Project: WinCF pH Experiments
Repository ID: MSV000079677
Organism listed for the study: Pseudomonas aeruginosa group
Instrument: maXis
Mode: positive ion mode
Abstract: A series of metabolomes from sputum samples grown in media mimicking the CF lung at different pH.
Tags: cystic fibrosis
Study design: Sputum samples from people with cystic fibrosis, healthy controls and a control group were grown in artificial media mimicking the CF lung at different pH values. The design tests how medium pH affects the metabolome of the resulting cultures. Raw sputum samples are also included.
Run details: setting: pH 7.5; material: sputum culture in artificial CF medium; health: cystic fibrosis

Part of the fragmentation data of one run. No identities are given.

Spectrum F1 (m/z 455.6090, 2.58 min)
moz <- c(97.0253, 98.0619, 110.0322, 135.0286, 136.0615, 137.0634, 152.0561, 161.0655, 162.0653, 216.0851, 226.0795, 272.1731, 323.2150, 338.0076, 344.2415, 370.9825, 388.0316, 451.1568)
relInt <- c(84, 100, 84, 86, 317, 108, 999, 84, 121, 280, 92, 99, 94, 127, 83, 86, 86, 89)

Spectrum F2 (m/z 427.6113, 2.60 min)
moz <- c(46.0752, 112.0516, 113.0512, 118.9815, 136.0613, 137.0659, 139.1086, 146.9627, 152.0568, 200.8328, 216.0896, 217.0925, 286.1916, 290.0516, 291.1291, 330.0625, 332.0759, 363.1602)
relInt <- c(144, 576, 128, 170, 999, 271, 136, 128, 367, 175, 373, 122, 160, 118, 183, 118, 114, 114)

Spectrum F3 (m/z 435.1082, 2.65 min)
moz <- c(81.0405, 112.0520, 113.0363, 118.0833, 119.0373, 126.0591, 136.0619, 137.0619, 152.0561, 159.0253, 207.0786, 214.0437, 216.0855, 217.0906, 234.0951, 284.0702, 345.0424, 385.0810)
relInt <- c(137, 89, 79, 81, 95, 81, 999, 204, 275, 79, 108, 121, 343, 135, 113, 81, 80, 126)

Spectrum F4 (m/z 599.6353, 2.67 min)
moz <- c(112.0517, 135.0288, 136.0611, 137.0605, 152.0582, 156.0735, 216.0866, 217.0968, 232.0844, 234.0631, 275.1455, 318.9405, 330.0729, 332.0708, 345.0494, 404.7033, 412.1042, 524.4442)
relInt <- c(154, 158, 999, 176, 267, 140, 585, 133, 131, 174, 154, 140, 136, 206, 136, 174, 201, 181)

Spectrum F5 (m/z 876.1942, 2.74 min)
moz <- c(81.0323, 126.0541, 133.8809, 135.0287, 152.0564, 153.0599, 161.0598, 179.0651, 204.1057, 207.0759, 216.1102, 232.0789, 305.0506, 403.0955, 486.0563, 516.8918, 840.3190, 876.1989)
relInt <- c(135, 143, 109, 125, 999, 143, 411, 195, 161, 284, 109, 185, 320, 238, 163, 125, 111, 129)

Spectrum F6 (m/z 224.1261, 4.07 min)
moz <- c(110.9725, 113.0468, 120.0854, 120.9343, 121.0283, 128.0464, 130.0403, 152.0502, 153.0436, 155.0546, 171.0536, 179.0614, 179.0948, 179.9618, 180.0645, 185.0478, 189.0305, 208.0573)
relInt <- c(108, 211, 162, 110, 123, 121, 469, 108, 110, 108, 128, 999, 150, 189, 220, 121, 162, 144)

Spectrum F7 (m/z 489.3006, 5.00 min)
moz <- c(120.0832, 172.0976, 198.9972, 204.9949, 242.9097, 245.1703, 247.2195, 285.1497, 295.2027, 300.8200, 320.1948, 327.1864, 363.1786, 396.3175, 413.2514, 470.2843, 474.3090, 489.3012)
relInt <- c(149, 169, 149, 155, 152, 152, 155, 212, 166, 198, 166, 207, 146, 255, 152, 313, 141, 999)

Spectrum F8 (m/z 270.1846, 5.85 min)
moz <- c(80.9381, 130.0670, 159.0425, 159.0673, 160.0773, 171.0846, 172.0731, 182.0987, 183.0680, 184.0744, 185.0854, 186.0870, 195.1239, 196.0738, 210.0906, 212.0992, 268.1681, 270.1852)
relInt <- c(177, 157, 133, 999, 175, 134, 566, 131, 351, 887, 254, 269, 144, 349, 536, 295, 168, 278)

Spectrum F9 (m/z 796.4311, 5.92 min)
moz <- c(119.0835, 142.9378, 298.2731, 300.2864, 303.2298, 304.2304, 316.2805, 337.2128, 337.2372, 401.1909, 417.1668, 418.8333, 423.1763, 424.1959, 435.1778, 437.1954, 547.1740, 583.4671)
relInt <- c(91, 90, 132, 106, 999, 189, 99, 91, 90, 125, 117, 94, 131, 143, 163, 137, 90, 108)

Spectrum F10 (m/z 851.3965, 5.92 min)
moz <- c(184.0728, 243.1301, 259.1049, 281.1440, 303.2422, 347.0764, 393.3124, 415.2246, 416.2131, 424.1801, 437.1918, 438.1975, 475.2064, 477.0972, 495.1050, 504.1825, 577.0960, 653.5899)
relInt <- c(122, 100, 108, 85, 89, 86, 91, 97, 124, 176, 999, 389, 88, 108, 100, 88, 86, 94)

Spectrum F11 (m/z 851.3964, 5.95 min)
moz <- c(111.0815, 135.0821, 151.1514, 184.0687, 357.1132, 416.2052, 437.1940, 437.2570, 438.0466, 438.1982, 439.1926, 440.2085, 462.1158, 462.3552, 463.0136, 472.4369, 474.1407, 522.7119)
relInt <- c(72, 90, 92, 96, 72, 74, 999, 167, 88, 277, 79, 85, 74, 93, 75, 76, 72, 74)

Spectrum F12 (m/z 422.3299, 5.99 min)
moz <- c(95.0615, 121.0675, 142.9408, 143.9966, 164.0500, 174.0091, 190.9455, 210.1353, 211.0757, 233.0998, 243.0118, 295.1923, 305.1900, 313.1413, 324.3613, 325.3660, 326.3678, 369.2763)
relInt <- c(142, 91, 118, 87, 97, 94, 123, 92, 101, 97, 87, 97, 89, 91, 999, 298, 110, 92)

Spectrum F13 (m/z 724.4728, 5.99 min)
moz <- c(115.0912, 123.0883, 139.0731, 147.1190, 175.0911, 176.0683, 195.1046, 208.0657, 274.0221, 288.2932, 326.9418, 339.2508, 425.2559, 437.1938, 438.1888, 439.2281, 449.9535, 710.9491)
relInt <- c(146, 110, 93, 91, 110, 144, 99, 97, 105, 140, 102, 94, 110, 999, 254, 111, 100, 94)

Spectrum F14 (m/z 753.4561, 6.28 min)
moz <- c(137.1367, 184.0707, 239.0095, 247.2664, 264.2655, 337.2346, 339.2469, 340.2586, 410.3171, 435.1097, 437.1917, 437.2768, 438.1960, 438.2916, 441.0926, 443.2160, 509.3411, 509.4667)
relInt <- c(106, 81, 78, 87, 95, 95, 257, 136, 77, 85, 999, 88, 416, 91, 80, 78, 84, 103)

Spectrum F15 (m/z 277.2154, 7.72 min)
moz <- c(93.0337, 111.0836, 121.0279, 125.0834, 145.0986, 147.0819, 149.0235, 150.0272, 154.0810, 163.1350, 173.0615, 188.0780, 189.0826, 200.0223, 201.0441, 205.1005, 214.0670, 219.0780)
relInt <- c(77, 71, 103, 68, 88, 95, 999, 150, 67, 62, 51, 55, 62, 73, 64, 65, 94, 88)

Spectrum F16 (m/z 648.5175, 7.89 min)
moz <- c(128.0846, 145.0961, 184.0733, 185.0813, 202.9169, 264.2740, 304.2610, 311.2591, 318.7134, 321.2354, 347.2176, 347.2525, 348.2212, 349.2328, 350.2660, 351.1354, 351.2714, 376.2075)
relInt <- c(112, 88, 573, 115, 82, 205, 263, 84, 84, 237, 93, 238, 101, 215, 999, 82, 150, 82)

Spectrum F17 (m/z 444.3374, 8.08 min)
moz <- c(86.0969, 95.0868, 107.0871, 121.0633, 121.1005, 145.1368, 184.0838, 204.0512, 215.1764, 223.2044, 253.1368, 295.2815, 316.0858, 369.2080, 415.3052, 425.4081, 442.1999, 444.3372)
relInt <- c(220, 351, 223, 205, 241, 202, 209, 202, 209, 443, 230, 252, 202, 213, 209, 209, 195, 999)

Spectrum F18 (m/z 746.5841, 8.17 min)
moz <- c(111.1190, 168.0664, 177.1461, 184.0733, 185.0773, 186.0732, 203.1121, 204.0907, 249.2749, 264.2672, 308.2996, 462.2987, 482.3277, 603.5598, 605.5488, 606.5555, 607.5460, 607.5880)
relInt <- c(35, 46, 33, 999, 54, 49, 33, 40, 32, 33, 58, 49, 33, 52, 204, 240, 40, 38)

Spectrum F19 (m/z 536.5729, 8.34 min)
moz <- c(89.0617, 104.1057, 133.0891, 149.0223, 151.0871, 155.0111, 169.0854, 184.0685, 239.1778, 264.2671, 270.2774, 279.1853, 282.2873, 286.3021, 321.2475, 337.3268, 376.2409, 536.5740)
relInt <- c(146, 159, 244, 249, 143, 208, 152, 152, 148, 999, 358, 146, 190, 170, 161, 155, 146, 939)

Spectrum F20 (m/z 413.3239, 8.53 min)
moz <- c(60.0377, 105.0744, 109.1020, 116.0785, 160.1299, 184.0682, 185.0774, 185.1396, 209.1308, 217.1606, 239.0555, 252.1065, 291.9669, 295.1684, 312.3224, 370.8595, 411.4762, 413.3228)
relInt <- c(108, 137, 129, 109, 113, 151, 104, 102, 106, 106, 116, 102, 113, 120, 109, 106, 104, 999)

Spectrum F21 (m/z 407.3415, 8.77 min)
moz <- c(98.9851, 108.0787, 125.1299, 129.0785, 180.1536, 184.0744, 208.2148, 250.1220, 264.2689, 292.2930, 299.2360, 321.0610, 321.2946, 351.1313, 369.2036, 404.4031, 405.3015, 407.3416)
relInt <- c(79, 73, 75, 86, 85, 335, 76, 73, 224, 65, 77, 72, 67, 64, 64, 65, 149, 999)

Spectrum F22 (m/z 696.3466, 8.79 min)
moz <- c(184.0720, 300.3409, 327.3051, 352.2498, 358.2784, 431.1299, 525.1827, 536.6135, 552.5345, 553.5320, 554.5363, 581.2444, 582.2442, 637.2992, 637.4328, 638.3002, 639.3363, 659.2833)
relInt <- c(340, 86, 104, 80, 76, 76, 127, 92, 414, 283, 93, 413, 237, 490, 82, 184, 96, 999)

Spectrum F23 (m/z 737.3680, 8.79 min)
moz <- c(66.0285, 97.9654, 101.0702, 138.0518, 169.0472, 184.0730, 185.0753, 186.0748, 313.2743, 343.3013, 369.2841, 549.4899, 581.2332, 584.5804, 599.5009, 620.5875, 734.5660, 735.5223)
relInt <- c(52, 55, 197, 80, 49, 999, 241, 87, 58, 51, 50, 107, 55, 53, 331, 62, 77, 335)

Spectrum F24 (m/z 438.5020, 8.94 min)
moz <- c(121.0960, 123.1143, 125.0010, 126.0633, 131.0872, 172.1654, 240.2648, 243.2878, 252.2265, 258.2252, 277.1041, 288.3506, 364.0920, 397.3825, 413.0231, 436.3584, 436.3990, 438.5053)
relInt <- c(104, 95, 90, 95, 111, 90, 109, 149, 93, 93, 109, 96, 104, 98, 91, 93, 109, 999)

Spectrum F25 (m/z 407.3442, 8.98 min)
moz <- c(101.0707, 108.0457, 121.0655, 125.0022, 125.0744, 132.0884, 149.1296, 182.0807, 182.1283, 184.0750, 189.1590, 260.2289, 262.2466, 264.2690, 282.3038, 322.2685, 405.3094, 407.3424)
relInt <- c(88, 121, 105, 145, 86, 98, 98, 170, 110, 196, 98, 105, 103, 228, 110, 110, 166, 999)

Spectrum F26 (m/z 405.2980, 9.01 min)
moz <- c(105.0400, 111.0794, 114.0913, 123.1192, 156.0463, 164.1088, 171.0797, 175.1519, 189.0552, 207.1352, 209.1082, 231.1160, 234.0298, 252.1051, 264.2694, 359.3065, 403.3241, 405.2964)
relInt <- c(426, 363, 356, 388, 375, 375, 395, 452, 388, 356, 363, 439, 426, 452, 738, 490, 649, 999)

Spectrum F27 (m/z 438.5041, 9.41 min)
moz <- c(83.0840, 86.0969, 93.0662, 97.0605, 97.0979, 107.0891, 109.0668, 111.0814, 112.1209, 149.1224, 153.0906, 166.1753, 242.2946, 296.3652, 326.3011, 413.3185, 423.3820, 438.5037)
relInt <- c(71, 69, 63, 59, 58, 65, 61, 60, 60, 59, 58, 77, 58, 66, 120, 65, 59, 999)

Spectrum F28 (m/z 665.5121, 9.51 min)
moz <- c(95.0846, 109.1039, 165.0902, 179.1809, 202.0961, 205.1083, 260.0682, 264.2692, 270.2834, 282.2748, 522.4858, 522.5289, 523.4723, 523.5698, 524.5015, 525.5038, 526.4998, 665.5060)
relInt <- c(209, 171, 160, 169, 181, 160, 166, 209, 181, 260, 363, 281, 999, 164, 856, 469, 251, 183)

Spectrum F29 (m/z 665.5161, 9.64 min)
moz <- c(104.1047, 111.1211, 147.1142, 177.1090, 184.0818, 225.2192, 239.2385, 282.2767, 283.2710, 290.1830, 363.3906, 521.3574, 522.4899, 523.4772, 524.5018, 525.5114, 526.5026, 663.4866)
relInt <- c(78, 82, 70, 80, 90, 93, 74, 70, 79, 72, 70, 74, 212, 660, 999, 214, 112, 76)

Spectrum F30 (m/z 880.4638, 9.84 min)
moz <- c(86.0652, 176.0785, 180.1427, 184.0725, 260.1630, 261.1683, 283.0181, 283.9988, 305.9803, 358.2736, 466.5365, 494.5666, 510.5652, 600.4933, 621.3095, 622.3101, 623.3324, 876.6815)
relInt <- c(41, 45, 52, 363, 999, 194, 65, 70, 81, 46, 51, 52, 63, 44, 133, 98, 59, 71)

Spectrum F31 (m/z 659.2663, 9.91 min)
moz <- c(159.0841, 177.0912, 193.0423, 205.0436, 223.0512, 241.1928, 271.2054, 279.1151, 280.1267, 335.1758, 453.1223, 454.1285, 509.1857, 510.1906, 522.4929, 565.2463, 566.2599, 621.3157)
relInt <- c(156, 150, 147, 149, 175, 217, 280, 630, 168, 233, 419, 139, 999, 234, 205, 530, 212, 334)

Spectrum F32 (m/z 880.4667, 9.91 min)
moz <- c(184.0737, 258.1475, 258.1828, 258.2763, 260.1654, 261.1678, 262.1675, 263.1598, 335.1836, 565.2379, 603.5306, 621.3091, 621.4383, 622.3110)
relInt <- c(56, 80, 49, 35, 999, 178, 37, 31, 35, 45, 49, 141, 32, 48)

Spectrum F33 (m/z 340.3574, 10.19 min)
moz <- c(79.0484, 88.0753, 93.0703, 98.8943, 100.0243, 107.0870, 109.0980, 124.9989, 147.0686, 182.0935, 184.0708, 284.2917, 286.0233, 296.2832, 299.3156, 323.1578, 338.3424, 340.3566)
relInt <- c(88, 65, 72, 71, 63, 69, 71, 115, 78, 71, 73, 123, 88, 73, 73, 73, 177, 999)

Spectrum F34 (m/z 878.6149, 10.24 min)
moz <- c(184.0734, 252.2672, 264.2693, 272.2589, 282.2771, 438.5156, 506.4946, 518.4962, 519.4929, 536.5012, 537.5088, 537.5775, 538.5161, 603.5289, 689.6373, 690.6570, 698.5583, 699.5540)
relInt <- c(828, 148, 742, 213, 177, 143, 242, 811, 329, 999, 413, 232, 247, 185, 148, 169, 552, 234)

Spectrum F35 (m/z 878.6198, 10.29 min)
moz <- c(139.1483, 184.0722, 264.2675, 272.2563, 482.5271, 495.5646, 506.4971, 518.4934, 519.5001, 522.6028, 536.5042, 536.5670, 537.4991, 538.5018, 577.5273, 606.2960, 689.6389, 698.5618)
relInt <- c(115, 521, 457, 197, 122, 149, 154, 279, 245, 140, 999, 141, 228, 176, 164, 128, 172, 425)

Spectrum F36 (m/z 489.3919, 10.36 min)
moz <- c(115.0339, 119.0900, 124.0873, 133.1028, 145.1059, 152.0718, 159.1182, 242.2755, 251.1360, 252.1198, 433.3294, 486.4825, 486.4891, 487.3646, 487.4063, 487.4603, 487.4893, 489.3881)
relInt <- c(393, 460, 473, 406, 533, 393, 406, 433, 420, 453, 440, 999, 659, 586, 639, 566, 539, 959)

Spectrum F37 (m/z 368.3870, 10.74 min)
moz <- c(74.9116, 77.9615, 88.0768, 95.0845, 100.0778, 105.0662, 124.0892, 140.1206, 144.1359, 147.1238, 160.0795, 182.0663, 199.0783, 209.1882, 223.2070, 236.2392, 321.2982, 368.3876)
relInt <- c(129, 155, 140, 125, 133, 239, 161, 161, 129, 131, 140, 138, 171, 133, 163, 129, 146, 999)

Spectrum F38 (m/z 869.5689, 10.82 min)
moz <- c(148.0876, 150.0664, 165.1143, 184.0725, 193.0666, 202.1673, 203.1258, 205.1392, 207.1241, 208.1109, 208.1553, 209.1039)
relInt <- c(33, 118, 105, 91, 31, 32, 65, 33, 999, 183, 38, 136)

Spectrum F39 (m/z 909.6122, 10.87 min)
moz <- c(101.0729, 124.0881, 207.1213, 231.1560, 244.1218, 244.1439, 244.2623, 245.1054, 245.1838, 246.1478, 247.1654, 248.1677, 249.1369, 250.1447, 251.1611, 305.9776, 313.1033, 685.4218)
relInt <- c(55, 509, 114, 58, 93, 60, 55, 61, 60, 127, 999, 185, 172, 79, 86, 59, 57, 61)

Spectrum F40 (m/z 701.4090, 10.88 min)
moz <- c(93.0741, 155.0142, 184.0742, 185.0825, 241.2587, 248.2589, 260.1653, 264.2706, 268.2687, 337.2721, 339.2837, 340.2977, 551.3354, 563.5078, 563.5291, 564.5027, 605.5594, 701.4089)
relInt <- c(140, 123, 999, 123, 104, 117, 156, 181, 107, 282, 202, 153, 107, 147, 126, 137, 115, 480)

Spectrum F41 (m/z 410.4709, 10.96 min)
moz <- c(81.0705, 91.0558, 100.0798, 101.0706, 106.0670, 107.0478, 121.1025, 124.0869, 125.1276, 131.0621, 132.1042, 137.0899, 149.0590, 166.1673, 184.0753, 266.1978, 365.2381, 410.4722)
relInt <- c(140, 135, 122, 131, 169, 142, 122, 144, 126, 120, 120, 133, 113, 115, 149, 126, 126, 999)

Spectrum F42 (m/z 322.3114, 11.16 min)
moz <- c(93.0739, 97.0527, 97.0821, 110.0592, 111.0374, 112.0725, 124.0791, 145.0650, 145.1033, 149.1005, 159.9892, 166.1215, 175.1123, 205.1515, 224.1230, 243.0957, 320.3017, 322.3097)
relInt <- c(158, 129, 115, 101, 93, 108, 117, 93, 99, 101, 111, 153, 127, 106, 103, 96, 110, 999)

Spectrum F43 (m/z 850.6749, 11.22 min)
moz <- c(104.1030, 151.0855, 184.0732, 259.2458, 261.1633, 280.1574, 314.2119, 356.0700, 374.2252, 413.1615, 524.6000, 605.5579, 701.4374, 793.6199, 846.8104, 848.2109, 848.6857, 850.6742)
relInt <- c(105, 105, 409, 125, 100, 112, 104, 107, 102, 142, 111, 107, 107, 104, 107, 118, 169, 999)

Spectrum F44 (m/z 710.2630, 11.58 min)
moz <- c(51.9324, 107.0502, 175.0968, 204.1253, 260.1578, 421.2412, 475.3080, 509.7056, 562.6450, 667.2385, 668.2416, 669.2360, 670.2484, 694.6154, 708.2603, 708.6431, 708.7215, 710.2701)
relInt <- c(118, 98, 93, 106, 96, 96, 162, 102, 98, 999, 436, 555, 127, 124, 532, 96, 138, 272)

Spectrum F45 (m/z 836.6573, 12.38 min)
moz <- c(111.0833, 141.0893, 168.1462, 172.1157, 184.0723, 186.0819, 196.2167, 230.1471, 231.9903, 244.1595, 272.1069, 291.2199, 495.5670, 503.5653, 771.5112, 815.6990, 834.5937, 836.6602)
relInt <- c(140, 138, 145, 130, 999, 244, 147, 140, 132, 164, 136, 149, 132, 134, 151, 158, 270, 511)

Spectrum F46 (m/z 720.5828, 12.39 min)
moz <- c(102.9841, 107.0910, 124.0913, 184.0732, 185.0786, 211.1680, 214.1566, 251.1604, 292.2623, 383.2840, 389.2966, 494.5641, 577.5140, 580.5319, 605.5396, 605.5804, 606.5402, 718.8137)
relInt <- c(92, 87, 107, 999, 144, 85, 103, 85, 85, 142, 89, 142, 89, 145, 96, 85, 127, 232)

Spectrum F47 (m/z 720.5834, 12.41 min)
moz <- c(130.0897, 133.1019, 184.0727, 239.2454, 281.3016, 309.2762, 318.1837, 349.2853, 350.2332, 421.2267, 494.5586, 556.2852, 570.6433, 577.5187, 579.5241, 717.5825, 718.8121, 720.5748)
relInt <- c(70, 71, 999, 85, 74, 71, 79, 76, 73, 69, 77, 72, 72, 150, 124, 70, 254, 78)

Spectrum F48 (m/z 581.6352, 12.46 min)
moz <- c(95.0886, 101.0685, 101.0886, 106.0670, 107.0870, 125.0988, 149.1295, 254.2799, 282.3129, 299.3255, 351.2133, 478.5390, 480.5090, 536.5706, 537.5809, 564.5054, 579.3365, 581.6339)
relInt <- c(224, 572, 265, 224, 248, 296, 245, 493, 637, 234, 238, 272, 434, 999, 682, 227, 303, 258)

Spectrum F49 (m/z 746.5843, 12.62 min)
moz <- c(138.1397, 165.1107, 184.0742, 185.0782, 207.1287, 267.2657, 359.2654, 481.3578, 522.5986, 603.5352, 605.5498, 606.5500, 607.5552, 706.4899, 744.6119, 744.6501, 744.8584, 746.5934)
relInt <- c(74, 71, 999, 116, 72, 104, 68, 78, 133, 97, 352, 110, 72, 90, 89, 68, 68, 75)

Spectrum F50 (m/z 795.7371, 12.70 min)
moz <- c(124.0941, 141.0733, 184.0753, 185.0726, 222.1548, 227.1962, 260.1653, 261.1713, 264.2598, 292.2397, 339.2922, 340.2889, 467.3875, 508.5474, 510.5575, 663.4606, 739.6985, 793.5438)
relInt <- c(142, 154, 398, 129, 129, 146, 999, 459, 129, 135, 146, 129, 148, 295, 184, 138, 129, 206)

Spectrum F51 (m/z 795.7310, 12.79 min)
moz <- c(101.0685, 146.9839, 177.1167, 184.0720, 250.2569, 258.1480, 260.1631, 261.1682, 262.1719, 279.2354, 284.2722, 286.1805, 288.1951, 290.2089, 340.1076, 345.2555, 523.4739, 697.6020)
relInt <- c(86, 167, 95, 546, 82, 77, 999, 369, 86, 82, 87, 262, 314, 83, 87, 77, 77, 122)

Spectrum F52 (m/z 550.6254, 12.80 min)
moz <- c(157.1876, 226.2565, 240.2592, 254.2786, 256.2639, 266.2849, 282.3187, 311.2863, 353.6980, 354.3600, 422.8891, 464.5175, 492.5399, 507.2962, 508.5464, 509.5459, 510.5560, 550.6232)
relInt <- c(85, 87, 85, 120, 92, 140, 200, 138, 92, 85, 88, 115, 199, 96, 938, 327, 94, 999)

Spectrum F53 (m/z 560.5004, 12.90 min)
moz <- c(118.0680, 124.0914, 149.0904, 180.1137, 212.1572, 263.2001, 311.3255, 376.1726, 393.1815, 459.9895, 492.7935, 502.0547, 511.4381, 517.5068, 544.5145, 557.5817, 558.5568, 560.4990)
relInt <- c(94, 100, 88, 106, 99, 87, 134, 103, 88, 96, 103, 87, 96, 160, 91, 102, 270, 999)

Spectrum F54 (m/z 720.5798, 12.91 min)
moz <- c(125.0699, 184.0742, 185.0739, 211.1711, 237.1997, 240.2420, 267.2759, 335.1663, 405.4713, 509.5518, 510.5641, 562.5069, 577.5186, 605.6054, 656.6260, 705.4901, 717.5474, 718.8129)
relInt <- c(87, 999, 101, 83, 94, 84, 76, 92, 76, 138, 85, 83, 143, 76, 76, 85, 76, 225)

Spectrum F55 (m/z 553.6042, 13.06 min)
moz <- c(86.0987, 226.1901, 254.2876, 270.2820, 282.3134, 300.2440, 311.2961, 312.3017, 314.3072, 492.5523, 508.5446, 509.5490, 510.5517, 520.5797, 534.5614, 550.6285, 551.4894, 551.6273)
relInt <- c(56, 49, 69, 148, 153, 50, 112, 57, 52, 49, 999, 491, 180, 93, 50, 333, 56, 355)

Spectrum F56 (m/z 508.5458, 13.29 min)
moz <- c(125.0924, 153.1251, 165.1137, 209.0853, 223.1066, 230.0210, 231.0895, 277.2536, 282.3152, 284.2949, 284.3350, 285.3053, 324.2631, 374.8867, 463.1635, 492.5532, 506.5732, 508.5466)
relInt <- c(66, 65, 59, 68, 65, 62, 60, 59, 68, 131, 59, 72, 67, 66, 73, 71, 64, 999)

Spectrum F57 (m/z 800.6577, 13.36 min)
moz <- c(71.9496, 86.1005, 105.1132, 184.0744, 185.0732, 204.0890, 221.1243, 228.9125, 252.2700, 264.2685, 265.2683, 289.1884, 539.5137, 602.5888, 603.5895, 621.6027, 661.6129, 783.6397)
relInt <- c(77, 64, 71, 999, 89, 67, 68, 89, 73, 154, 93, 65, 68, 82, 182, 90, 132, 67)
